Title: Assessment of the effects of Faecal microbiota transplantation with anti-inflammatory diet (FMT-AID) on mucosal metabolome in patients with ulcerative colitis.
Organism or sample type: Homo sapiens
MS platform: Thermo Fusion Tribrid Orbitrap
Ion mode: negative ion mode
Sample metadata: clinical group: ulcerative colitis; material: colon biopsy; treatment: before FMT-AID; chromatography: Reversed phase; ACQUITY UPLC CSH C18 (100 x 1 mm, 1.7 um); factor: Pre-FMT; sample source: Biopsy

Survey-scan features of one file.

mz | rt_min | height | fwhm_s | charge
150.023 | 1.64 | 1.4e4 | 37 | -
170.871 | 1.64 | 1.3e4 | 16 | -
207.068 | 1.64 | 1.2e4 | 314 | -
190.875 | 1.64 | 1.0e4 | 7 | -
128.881 | 1.64 | 9.3e3 | 18 | -
231.881 | 1.64 | 8.7e3 | 16 | -
156.991 | 1.64 | 6.9e3 | 7 | -
170.941 | 1.64 | 6.6e3 | 7 | -
215.869 | 1.67 | 1.3e5 | 20 | -
154.898 | 1.67 | 1.2e5 | 18 | -
164.927 | 1.67 | 1.2e5 | 25 | -
196.811 | 1.67 | 9.9e4 | 30 | 1
217.866 | 1.67 | 7.7e4 | 21 | -
225.897 | 1.67 | 7.2e4 | 25 | -
203.799 | 1.67 | 4.7e4 | 28 | -
162.842 | 1.67 | 3.4e4 | 20 | -
439.685 | 1.67 | 2.9e4 | 12 | -
144.870 | 1.67 | 2.5e4 | 14 | -
187.874 | 1.67 | 2.3e4 | 20 | -
166.018 | 1.67 | 2.2e4 | 48 | -
179.842 | 1.67 | 2.2e4 | 14 | -
443.679 | 1.67 | 1.8e4 | 12 | -
289.106 | 1.67 | 1.5e4 | 11 | -
217.013 | 1.67 | 1.4e4 | 16 | -
222.886 | 1.67 | 1.1e4 | 12 | -
178.879 | 1.67 | 9.7e3 | 11 | -
161.842 | 1.67 | 8.6e3 | 11 | -
295.736 | 1.67 | 8.5e3 | 12 | -
156.896 | 1.70 | 7.5e4 | 20 | -
224.980 | 1.70 | 7.4e4 | 11 | -
335.050 | 1.70 | 5.2e4 | 11 | -
266.947 | 1.70 | 3.4e4 | 14 | -
154.919 | 1.70 | 3.3e4 | 21 | -
164.839 | 1.70 | 3.3e4 | 12 | -
163.847 | 1.70 | 3.2e4 | 27 | -
311.038 | 1.70 | 3.2e4 | 28 | -
264.989 | 1.70 | 3.0e4 | 12 | -
197.812 | 1.70 | 3.0e4 | 27 | -
146.867 | 1.70 | 2.8e4 | 14 | -
174.887 | 1.70 | 2.5e4 | 23 | -
96.922 | 1.70 | 2.4e4 | 18 | -
219.846 | 1.70 | 2.4e4 | 30 | -
226.977 | 1.70 | 2.3e4 | 12 | -
202.998 | 1.70 | 2.2e4 | 12 | -
168.018 | 1.70 | 2.1e4 | 16 | -
217.083 | 1.70 | 2.0e4 | 12 | -
150.887 | 1.70 | 1.9e4 | 16 | -
152.884 | 1.70 | 1.8e4 | 18 | -
184.019 | 1.70 | 1.6e4 | 16 | -
221.843 | 1.70 | 1.6e4 | 28 | -
240.975 | 1.70 | 1.4e4 | 14 | -
195.818 | 1.70 | 1.4e4 | 27 | -
316.707 | 1.70 | 1.3e4 | 30 | -
219.863 | 1.70 | 1.3e4 | 20 | -
286.951 | 1.70 | 1.3e4 | 7 | -
158.893 | 1.70 | 1.2e4 | 14 | -
297.733 | 1.70 | 1.2e4 | 21 | -
156.916 | 1.70 | 1.2e4 | 16 | -
286.980 | 1.70 | 1.2e4 | 16 | -
244.094 | 1.70 | 1.1e4 | 12 | -
216.889 | 1.70 | 8.1e3 | 20 | -
176.884 | 1.70 | 8.0e3 | 14 | -
286.925 | 1.73 | 5.4e4 | 16 | -
288.923 | 1.73 | 4.7e4 | 18 | -
272.000 | 1.73 | 3.6e4 | 76 | -
135.046 | 1.73 | 1.5e4 | 30 | -
199.874 | 1.73 | 1.4e4 | 23 | -
158.847 | 1.73 | 1.0e4 | 21 | -
186.077 | 1.73 | 1.0e4 | 21 | -
241.794 | 1.73 | 9.1e3 | 20 | -
312.919 | 1.73 | 8.6e3 | 11 | -
166.924 | 1.76 | 3.5e4 | 27 | -
250.949 | 1.76 | 3.3e4 | 18 | -
90.994 | 1.76 | 3.3e4 | 27 | -
264.944 | 1.76 | 2.4e4 | 12 | -
290.920 | 1.76 | 1.7e4 | 16 | -
359.048 | 1.76 | 1.6e4 | 11 | -
165.844 | 1.76 | 1.2e4 | 18 | -
185.057 | 1.76 | 1.2e4 | 9 | -
294.984 | 1.76 | 9.4e3 | 7 | -
201.871 | 1.76 | 9.2e3 | 14 | -
315.885 | 1.79 | 1.1e5 | 12 | -
102.957 | 1.79 | 8.9e4 | 28 | -
104.954 | 1.79 | 3.7e4 | 25 | -
270.961 | 1.79 | 3.7e4 | 14 | -
192.990 | 1.79 | 3.6e4 | 18 | -
203.844 | 1.79 | 3.1e4 | 27 | -
135.014 | 1.79 | 3.0e4 | 19 | -
351.862 | 1.79 | 2.8e4 | 14 | -
277.913 | 1.79 | 2.7e4 | 16 | -
252.946 | 1.79 | 2.3e4 | 16 | -
224.827 | 1.79 | 1.7e4 | 30 | -
256.094 | 1.79 | 1.3e4 | 11 | -
319.879 | 1.79 | 1.2e4 | 7 | -
194.987 | 1.79 | 1.2e4 | 18 | -
133.051 | 1.79 | 7.6e3 | 28 | -
180.860 | 1.79 | 7.3e3 | 14 | -
317.882 | 1.82 | 6.9e4 | 12 | -
136.028 | 1.82 | 6.5e4 | 14 | -
325.045 | 1.82 | 5.5e4 | 12 | -
